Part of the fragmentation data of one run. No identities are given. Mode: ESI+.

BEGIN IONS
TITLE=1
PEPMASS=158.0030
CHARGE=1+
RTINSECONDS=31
158.0027 28
125.0026 768
106.9922 999
97.0080 438
78.9976 307
END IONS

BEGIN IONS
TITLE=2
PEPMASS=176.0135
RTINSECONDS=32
176.0135 100
166.0291 17
158.0029 311
148.0186 42
130.0081 27
125.0027 999
120.0237 11
106.9923 739
97.0081 337
78.9977 107
END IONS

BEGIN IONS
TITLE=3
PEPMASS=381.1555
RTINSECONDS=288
364.1379 423
363.1472 908
349.1386 999
345.1340 526
335.1512 410
331.1226 425
321.1395 441
317.1394 682
303.1253 578
299.1283 457
285.1128 430
275.1288 425
271.1334 482
257.1170 614
239.1067 426
229.1222 532
215.1068 527
201.0914 459
END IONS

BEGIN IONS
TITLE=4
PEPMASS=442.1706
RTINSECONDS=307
425.1333 495
407.1722 956
407.1336 999
393.1116 437
389.1606 859
389.1219 544
379.1357 655
375.1461 445
375.1071 453
361.1660 566
361.1284 700
347.1499 452
347.1131 703
343.1551 537
329.1393 588
315.1234 464
301.1077 476
273.1131 431
END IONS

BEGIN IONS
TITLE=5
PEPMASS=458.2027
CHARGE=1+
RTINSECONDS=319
423.1702 999
409.1572 435
405.1546 809
391.1415 705
377.1609 689
373.1288 495
363.1446 711
359.1499 467
349.1286 425
345.1338 739
331.1177 421
327.1232 410
317.1391 503
303.1234 406
299.1282 517
285.1129 527
184.0737 676
104.1074 551
END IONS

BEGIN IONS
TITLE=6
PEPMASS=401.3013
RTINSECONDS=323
401.3011 999
384.1756 316
366.2637 343
366.1648 586
348.1517 431
245.1170 335
245.0809 320
217.0859 403
203.1070 310
201.0914 298
198.1497 336
175.0752 308
173.0963 303
149.0961 318
133.1014 501
107.0858 311
95.0496 296
93.0704 362
END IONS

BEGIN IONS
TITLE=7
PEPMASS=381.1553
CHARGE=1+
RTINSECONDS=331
381.1517 996
363.1436 999
349.1358 901
345.1338 570
317.1395 691
303.1252 747
285.1134 648
275.1291 522
271.1337 599
257.1174 828
243.1013 587
229.1220 679
215.1066 724
211.1122 463
201.0910 552
173.0962 552
157.1014 508
145.1013 479
END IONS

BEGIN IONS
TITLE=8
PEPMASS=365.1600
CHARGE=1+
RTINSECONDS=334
365.1642 999
347.2315 336
347.1516 666
333.1411 417
329.1391 411
319.1551 395
301.1443 494
287.1289 436
283.1334 304
269.1177 293
259.1337 369
245.1168 325
241.1222 501
227.1068 425
199.1118 308
157.1011 303
126.0917 303
81.0705 380
END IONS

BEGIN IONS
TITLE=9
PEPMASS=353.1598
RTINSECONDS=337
353.1627 957
335.1497 999
321.1397 667
317.1385 987
307.1549 562
289.1439 789
275.1281 988
257.1177 785
247.1329 646
243.1377 592
243.1018 578
233.1167 571
229.1220 794
215.1065 738
201.0907 618
187.1118 718
173.0961 660
161.0962 677
END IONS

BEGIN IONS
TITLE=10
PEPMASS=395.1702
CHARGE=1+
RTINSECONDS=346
395.1750 999
378.1577 450
377.1623 693
363.1533 735
359.1490 431
345.1354 383
331.1549 546
317.1396 631
313.1438 423
299.1283 569
289.1443 402
271.1333 659
257.1171 521
253.1224 380
243.1382 464
229.1219 534
215.1065 512
211.1122 415
END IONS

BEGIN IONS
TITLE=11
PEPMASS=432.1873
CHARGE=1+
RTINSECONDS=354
397.1454 821
383.1326 774
379.1349 475
369.1537 423
365.1215 999
351.1429 549
347.1111 450
337.1270 833
323.1116 456
319.1163 774
305.1011 606
291.1219 560
287.0908 437
277.1062 630
259.0975 554
231.1017 477
217.0861 440
189.0913 379
END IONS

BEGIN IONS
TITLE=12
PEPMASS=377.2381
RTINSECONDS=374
359.1481 581
345.1397 366
331.1550 419
313.1444 395
299.1292 417
271.1339 436
253.1222 383
239.1072 390
211.1124 369
203.1394 401
201.9992 999
174.0043 956
135.0806 531
119.0858 360
107.0860 425
100.0762 417
95.0861 419
81.0705 351
END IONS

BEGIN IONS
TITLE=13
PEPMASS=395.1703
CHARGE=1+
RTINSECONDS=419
395.1689 853
377.1572 592
363.1433 667
345.1335 632
317.1387 999
303.1228 604
299.1281 919
285.1123 676
271.1333 700
257.1175 769
243.1377 584
243.1015 758
239.1073 656
229.1225 809
215.1071 730
211.1120 667
173.0964 619
84.0814 630
END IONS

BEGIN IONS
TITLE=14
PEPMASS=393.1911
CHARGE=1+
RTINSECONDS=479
393.1940 738
375.1807 624
361.1656 589
343.1548 521
315.1599 844
301.1440 689
297.1494 638
283.1335 538
269.1542 534
257.1866 633
255.1388 720
241.1227 511
227.1077 577
201.1240 999
119.0858 537
86.0607 484
84.0814 635
81.0706 623
END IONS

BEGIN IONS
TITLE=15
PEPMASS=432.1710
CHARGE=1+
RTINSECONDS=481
383.1749 662
383.1263 508
365.1616 571
351.1456 591
337.1660 494
323.1470 586
323.1125 519
305.1389 576
291.1231 519
287.1281 507
263.0898 460
245.1175 590
157.1016 444
132.1021 674
107.0860 443
101.0602 999
95.0497 509
81.0705 458
END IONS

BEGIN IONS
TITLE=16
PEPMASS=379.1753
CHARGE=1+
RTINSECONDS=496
379.1707 999
361.2007 619
347.1491 761
319.1548 645
301.1797 679
301.1434 897
287.1282 785
269.1174 699
259.1331 820
255.1379 678
241.1223 980
227.1071 779
213.1275 716
199.1117 766
171.1169 687
157.1013 724
119.0858 634
107.0859 644
END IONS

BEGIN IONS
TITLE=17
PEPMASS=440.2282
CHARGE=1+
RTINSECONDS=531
423.2043 522
405.1907 862
391.1771 999
373.1647 761
363.1818 528
359.1492 607
345.1703 926
341.1386 423
331.1544 792
327.1596 535
317.1756 485
313.1439 943
285.1492 603
271.1332 439
253.1232 491
243.1380 500
119.0858 440
107.0861 468
END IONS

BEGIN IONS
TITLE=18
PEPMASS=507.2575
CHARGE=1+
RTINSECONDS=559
507.2621 999
471.3572 85
231.1347 143
199.1084 137
189.1234 89
157.0977 144
145.1011 88
143.1180 143
143.0861 96
133.1015 98
121.0653 94
119.0859 158
114.0916 116
107.0862 129
105.0704 92
95.0861 94
93.0704 126
81.0706 105
END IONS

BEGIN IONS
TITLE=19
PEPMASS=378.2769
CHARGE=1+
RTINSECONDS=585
378.2768 999
361.2009 171
343.1900 117
329.1747 208
311.1643 108
301.1434 140
287.1645 117
283.1694 136
269.1536 110
241.1223 105
201.0915 126
182.0577 162
173.0962 128
164.0473 168
145.1010 102
131.0855 112
95.0861 104
85.1018 97
END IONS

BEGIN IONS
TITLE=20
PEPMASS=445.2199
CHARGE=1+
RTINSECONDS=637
445.2164 999
211.0577 146
171.1169 111
157.1016 98
149.0964 120
145.1010 135
133.1013 153
131.0855 105
121.1015 134
119.0859 156
109.1017 148
109.0652 137
107.0859 184
105.0704 139
95.0861 165
93.0704 156
81.0706 203
79.0549 117
END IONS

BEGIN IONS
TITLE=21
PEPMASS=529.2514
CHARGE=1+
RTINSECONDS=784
529.2508 373
511.2424 22
463.0181 18
437.2040 999
314.2779 46
313.2756 41
271.0168 22
258.8947 17
253.0061 14
216.9852 39
214.9901 39
198.9745 699
184.0521 14
124.9380 20
95.0857 17
90.9771 17
88.8945 13
84.0814 23
END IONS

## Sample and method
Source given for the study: environmental samples
Instrument: Q Exactive
Study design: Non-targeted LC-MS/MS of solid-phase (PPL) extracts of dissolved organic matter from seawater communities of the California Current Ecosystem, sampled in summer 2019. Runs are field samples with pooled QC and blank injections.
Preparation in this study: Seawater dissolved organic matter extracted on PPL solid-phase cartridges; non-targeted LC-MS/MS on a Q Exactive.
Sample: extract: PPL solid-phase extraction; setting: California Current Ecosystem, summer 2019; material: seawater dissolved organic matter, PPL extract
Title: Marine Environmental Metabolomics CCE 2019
